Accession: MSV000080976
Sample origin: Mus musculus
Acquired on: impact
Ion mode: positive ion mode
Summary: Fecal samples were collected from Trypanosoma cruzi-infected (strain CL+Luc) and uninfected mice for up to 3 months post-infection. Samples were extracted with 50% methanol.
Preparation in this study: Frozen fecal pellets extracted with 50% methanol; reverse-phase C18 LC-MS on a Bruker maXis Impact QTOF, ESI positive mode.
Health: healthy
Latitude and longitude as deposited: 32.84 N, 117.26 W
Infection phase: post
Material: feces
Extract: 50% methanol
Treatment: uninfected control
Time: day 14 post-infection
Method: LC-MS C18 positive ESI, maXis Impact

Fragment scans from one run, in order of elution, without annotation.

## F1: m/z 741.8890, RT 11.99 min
S [over 30%]: 117.0964, 175.1377, 186.1297, 233.1778, 351.2302, 380.2506, 389.2549, 409.2722, 409.7722, 438.2921, 438.7933, 447.2967, 467.3127, 467.8159, 496.3348, 496.8364, 505.3377, 525.3573, 525.8578, 554.3750, 554.8795, 563.3810, 583.3955, 621.4239, 679.4632, 737.5059, 738.5127, 740.2472
M [5 to 30%]: 157.1103, 157.1256, 313.2034, 331.2139, 371.2444, 622.4238, 680.4664, 739.9973

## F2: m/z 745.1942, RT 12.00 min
S [over 30%]: 745.1844
M [5 to 30%]: 117.0962, 380.2494, 389.2548, 409.2710, 438.2917, 447.2972, 467.3126, 496.3337, 505.3377, 525.3549, 563.3810, 621.4217, 679.4640, 737.5043
W [up to 5%]: 99.0858, 157.1092, 175.1373, 186.1293, 233.1782, 351.2295, 371.2428, 380.7511, 409.7716, 438.7931, 467.8148, 468.3166, 496.8366, 525.8576, 554.3751, 554.8788, 583.3973, 583.8975, 612.4185, 680.4675, 738.5110

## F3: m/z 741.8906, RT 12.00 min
S [over 30%]: 117.0962, 175.1384, 186.1292, 233.1795, 380.2512, 389.2533, 409.2725, 409.7725, 438.2924, 438.7933, 447.2961, 467.3139, 467.8140, 496.3333, 496.8366, 505.3363, 525.3541, 525.8560, 554.3748, 563.3826, 612.4147, 621.4207, 679.4634, 737.5040, 738.5087
M [5 to 30%]: 99.0855, 313.2041, 351.2268, 371.2444, 506.3423, 554.8766, 583.3958, 583.9021, 680.4671, 739.9991, 740.2476

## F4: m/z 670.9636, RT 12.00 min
S [over 30%]: 670.9548
M [5 to 30%]: 117.0959, 175.1396, 467.3159, 504.3303, 526.3466, 533.3483, 669.4353
W [up to 5%]: 99.0858, 157.1279, 366.2368, 389.2481, 391.2354, 403.2502, 424.2808, 438.2886, 439.2815, 447.2858, 460.3010, 461.2949, 475.3066, 483.3187, 489.3224, 497.3255, 505.3350, 511.8334, 518.3448, 519.3387, 525.3497, 534.3436, 540.3605, 577.3776, 591.3842, 613.3995, 667.4503, 667.7971

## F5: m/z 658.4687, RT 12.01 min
S [over 30%]: 99.0858, 115.0796, 117.0957, 157.1274, 175.1362, 226.9556, 395.2541, 395.7558, 409.2758, 438.3002, 445.2849, 453.2970, 453.8032, 467.3120, 467.8144, 475.3053, 482.3131, 496.3379, 497.3347, 505.3388, 511.3418, 525.3566, 533.3517, 533.8608, 554.3726, 555.3631, 562.3713, 569.3809, 583.3887, 591.8979, 620.9236, 627.4271, 655.9443, 656.1900, 656.4391, 656.9416

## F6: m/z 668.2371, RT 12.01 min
S [over 30%]: 665.9610, 666.2113, 666.4611, 666.7109
M [5 to 30%]: 133.0906, 175.1373, 226.9572, 349.1918, 374.2359, 380.2473, 381.2427, 388.2475, 389.2522, 391.2361, 409.2684, 424.2751, 438.2952, 439.2849, 446.2900, 460.3041, 467.3139, 468.3027, 482.3148, 489.3268, 496.3331, 496.8330, 505.3348, 525.3522, 525.8572, 526.3516, 554.3713, 562.3691, 569.3852, 612.4090, 621.4126

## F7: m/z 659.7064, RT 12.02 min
S [over 30%]: 659.6978
M [5 to 30%]: 117.0960, 584.3895
W [up to 5%]: 87.0506, 175.1383, 361.2234, 380.2486, 388.2486, 395.2540, 409.2757, 431.2831, 433.2789, 438.2920, 439.2840, 447.2982, 453.3033, 453.8047, 475.3159, 482.3179, 496.8308, 504.3324, 505.3413, 511.3395, 540.3607, 554.3831, 555.8712, 562.3691, 583.3972, 583.8890, 591.3961, 591.8985, 598.4025, 623.4017, 637.4121, 651.4280, 656.1904

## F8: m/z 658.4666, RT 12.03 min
S [over 30%]: 90.9827, 99.0878, 117.0969, 175.1392, 226.9580, 380.2444, 395.2563, 409.2675, 410.2585, 438.2982, 439.2849, 446.2960, 453.2958, 453.7992, 468.3093, 475.3128, 496.3353, 496.8328, 504.3301, 505.3328, 526.3452, 554.3818, 562.3750, 563.3814, 569.3829, 591.3989, 593.3928, 651.4346, 655.6967, 656.1962, 656.4468

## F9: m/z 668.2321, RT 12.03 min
S [over 30%]: 665.9622, 666.2104, 666.4581, 666.7089
M [5 to 30%]: 158.9694, 175.1357, 226.9561, 233.1802, 409.2708, 424.2753, 432.2773, 438.2952, 446.2851, 447.2917, 453.2915, 467.3128, 467.8186, 475.3046, 489.3267, 490.3159, 496.3337, 497.3282, 504.3296, 505.3291, 511.3336, 525.8514, 533.3512, 540.3550, 554.3754, 555.3629, 563.3611, 583.4003, 584.3939, 606.3993, 621.4230

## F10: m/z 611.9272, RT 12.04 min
S [over 30%]: 87.0499, 108.0928, 216.9355, 389.2575, 409.2731, 417.2531, 438.2899, 467.3128, 496.3246, 525.3629, 562.8735

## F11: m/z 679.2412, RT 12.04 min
S [over 30%]: 117.0961, 133.0915, 175.1381, 226.9541, 353.2092, 380.2516, 382.2297, 389.2583, 393.2144, 409.2702, 438.2947, 440.2713, 447.2871, 460.8034, 467.3128, 475.3042, 489.3235, 496.3325, 505.3229, 518.3445, 525.3549, 554.3728, 554.8832, 585.3848, 621.4203, 625.3796, 643.9174, 659.4528, 659.7029, 659.9518, 660.2036, 677.2192, 677.4153, 677.4755, 677.7134
M [5 to 30%]: 89.0661

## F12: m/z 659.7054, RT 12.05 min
S [over 30%]: 659.6977
M [5 to 30%]: 117.0969, 482.3165, 496.3339
W [up to 5%]: 99.0866, 388.2529, 402.2602, 409.2695, 417.2674, 419.2642, 424.2824, 439.2892, 453.2972, 460.3065, 467.3188, 468.2988, 475.3088, 497.3343, 504.3283, 504.8344, 505.3358, 511.3370, 525.3558, 533.3499, 540.3594, 540.8622, 547.3719, 569.3823, 583.3983, 584.3922, 591.3959, 621.4228

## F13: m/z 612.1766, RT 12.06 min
S [over 30%]: 117.0943, 158.9710, 380.2521, 380.7534, 388.2542, 409.2673, 409.7656, 417.2753, 438.2991, 438.7924, 446.2941, 467.3039, 467.8175, 475.8232, 496.3358, 504.3328, 547.3725, 609.3378, 609.7572

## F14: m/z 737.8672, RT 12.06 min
S [over 30%]: 99.0863, 115.0800, 117.0956, 157.1091, 157.1281, 175.1377, 186.1279, 233.1815, 313.2045, 351.2292, 371.2451, 380.2503, 389.2555, 409.2711, 438.2923, 438.7914, 447.2936, 467.3130, 467.8135, 496.3347, 505.3372, 525.3547, 554.3753, 563.3785, 621.4257, 679.4625, 680.4664
M [5 to 30%]: 108.0923, 215.1479, 380.7516, 448.2982, 496.8344, 525.8547, 564.3796, 583.3970, 622.4259

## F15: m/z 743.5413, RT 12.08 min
S [over 30%]: 117.0963, 157.1269, 175.1376, 186.1281, 351.2301, 371.2444, 380.2496, 389.2534, 409.2708, 409.7736, 438.2922, 438.7924, 447.2968, 467.3120, 467.8145, 496.3318, 496.8354, 505.3365, 525.3544, 525.8542, 554.3762, 563.3794, 583.3951, 621.4211, 679.4641, 737.5037, 738.5073
M [5 to 30%]: 99.0858, 157.1093, 233.1779, 554.8718, 583.8978, 612.4180, 622.4255, 680.4669, 740.4955

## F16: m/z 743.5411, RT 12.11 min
S [over 30%]: 117.0962, 157.1260, 175.1366, 186.1283, 233.1781, 351.2274, 380.2488, 389.2523, 409.2684, 409.7697, 438.2898, 438.7910, 447.2941, 467.3112, 467.8135, 496.3316, 496.8330, 505.3364, 525.3538, 525.8550, 554.3744, 563.3765, 583.3911, 621.4188, 679.4619, 737.5007, 738.5071
M [5 to 30%]: 99.0856, 157.1085, 215.1497, 313.2008, 331.2124, 371.2424, 554.8735, 612.4151, 680.4644

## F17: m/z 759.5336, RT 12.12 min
S [over 30%]: 87.0491, 117.0957, 157.1254, 175.1374, 186.1277, 233.1777, 351.2283, 375.2375, 380.2462, 389.2556, 402.2624, 409.2682, 431.2819, 433.2763, 438.2901, 447.2932, 460.2971, 467.3096, 467.8141, 489.3208, 489.8290, 491.3196, 496.3264, 505.3354, 518.3479, 525.3516, 525.8548, 547.3640, 563.3768, 576.3834, 621.4172, 665.4485, 679.4582, 718.4734, 737.5021, 756.9936

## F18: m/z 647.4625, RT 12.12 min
S [over 30%]: 117.0974, 175.1379, 233.1770, 373.2485, 389.2514, 395.2531, 405.2467, 409.2698, 417.2626, 419.2622, 424.2747, 431.2836, 438.7916, 460.3054, 467.3110, 475.8059, 482.3180, 489.3264, 496.3293, 511.3376, 525.8550, 533.3453, 547.3586, 554.3745, 562.3701, 576.3907, 579.3696, 591.8959, 621.4203, 644.9319, 645.4332, 645.6871

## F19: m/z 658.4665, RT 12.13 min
S [over 30%]: 115.0804, 117.0958, 133.0902, 157.1251, 175.1371, 388.2457, 389.2521, 409.2704, 417.2654, 431.2751, 431.7789, 438.2909, 447.2917, 454.2844, 460.3051, 467.3158, 468.3086, 483.3047, 490.3141, 496.3286, 511.3376, 518.3416, 525.3514, 525.8424, 526.3480, 547.3661, 548.3591, 554.3735, 555.3678, 563.3748, 583.3893, 621.4191

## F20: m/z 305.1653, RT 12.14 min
S [over 30%]: 91.0600, 212.2410, 303.1449
M [5 to 30%]: 80.0565

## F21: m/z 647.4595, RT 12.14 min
S [over 30%]: 87.0495, 157.1266, 175.1377, 226.9543, 380.2477, 402.2681, 409.2677, 417.2664, 419.2643, 431.2799, 439.7736, 446.2868, 453.2924, 463.2825, 467.3042, 475.8107, 482.3137, 489.3268, 489.8260, 504.3279, 511.3405, 518.3398, 525.3481, 533.3468, 540.3572, 547.3607, 554.3730, 555.3676, 562.3668, 563.3712, 569.3724, 621.4167, 634.4300, 637.4136, 644.9349, 645.1800

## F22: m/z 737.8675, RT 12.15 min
S [over 30%]: 99.0864, 108.0913, 117.0960, 157.1270, 175.1372, 186.1277, 233.1783, 351.2284, 380.2470, 389.2528, 409.2687, 409.7711, 438.2899, 447.2941, 467.3110, 496.3315, 505.3355, 525.3521, 554.3747, 563.3776, 583.3945, 621.4187, 679.4617
M [5 to 30%]: 115.0805, 157.1076, 215.1497, 244.1679, 313.2010, 331.2078, 438.7909, 448.2958, 467.8123, 506.3361, 525.8551, 564.3831, 680.4631

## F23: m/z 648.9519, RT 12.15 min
S [over 30%]: 99.0856, 117.0955, 175.1387, 226.9546, 361.2227, 373.2379, 389.2506, 395.2514, 409.2679, 417.2645, 431.2841, 438.2878, 467.3098, 482.3151, 489.3275, 496.3332, 505.3338, 511.3399, 518.8420, 525.3493, 525.8568, 533.3491, 540.3596, 547.3618, 554.3713, 563.3767, 569.3849, 576.3852, 583.3910, 584.3886, 620.4085, 647.4348

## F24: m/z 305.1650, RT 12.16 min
S [over 30%]: 91.0583, 212.2378, 213.2433, 303.1430

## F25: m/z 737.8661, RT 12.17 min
S [over 30%]: 117.0966, 157.1093, 175.1378, 186.1289, 233.1792, 371.2440, 380.2480, 389.2532, 409.2713, 438.2888, 447.2943, 467.3108, 496.3343, 505.3380, 525.3512, 554.3744, 563.3806, 621.4202, 679.4588
M [5 to 30%]: 87.0501, 108.0911, 115.0798, 157.1271, 215.1522, 331.2103, 351.2312, 409.7723, 438.7925, 448.2970, 496.8330, 525.8519, 554.8792, 583.3964, 612.4146, 680.4691, 718.4823

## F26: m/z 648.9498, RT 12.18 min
S [over 30%]: 133.0908, 158.9704, 175.1378, 233.1812, 371.2441, 373.2397, 375.2403, 380.2474, 389.2580, 395.2523, 402.2616, 409.2680, 419.2573, 424.2721, 438.2934, 447.2921, 467.3136, 467.8138, 475.3091, 489.3179, 489.8260, 490.3098, 496.3332, 504.3280, 504.8282, 511.3449, 525.3561, 525.8561, 533.3496, 548.3561, 562.3748, 569.3895, 577.3807, 647.4233

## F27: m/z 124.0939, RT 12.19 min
S [over 30%]: 122.1008, 124.0920
M [5 to 30%]: 83.0664, 105.0487, 106.0670, 107.0671, 121.0925
W [up to 5%]: 120.0866

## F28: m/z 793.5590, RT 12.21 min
S [over 30%]: 99.0852, 117.0961, 157.1271, 175.1367, 233.1788, 380.2491, 395.2540, 409.2718, 419.2634, 424.2762, 438.2885, 453.2947, 453.7967, 467.3102, 482.3153, 496.3363, 511.3383, 525.3547, 540.3602, 569.3767, 598.3959, 709.4722, 737.5027, 744.8454, 745.1815, 745.5186, 767.5131
M [5 to 30%]: 186.1286, 361.2233, 366.2312, 467.8130, 482.8151, 525.8585, 563.3771, 621.4214, 679.4648

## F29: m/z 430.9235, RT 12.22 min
S [over 30%]: 90.9822, 158.9687, 226.9566
M [5 to 30%]: 184.8912, 429.2868
W [up to 5%]: 429.2479

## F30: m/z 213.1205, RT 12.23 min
S [over 30%]: 213.1171
M [5 to 30%]: 173.0994
W [up to 5%]: 131.0640, 132.0733, 145.0803, 146.0874, 172.0903, 174.1037, 198.0969
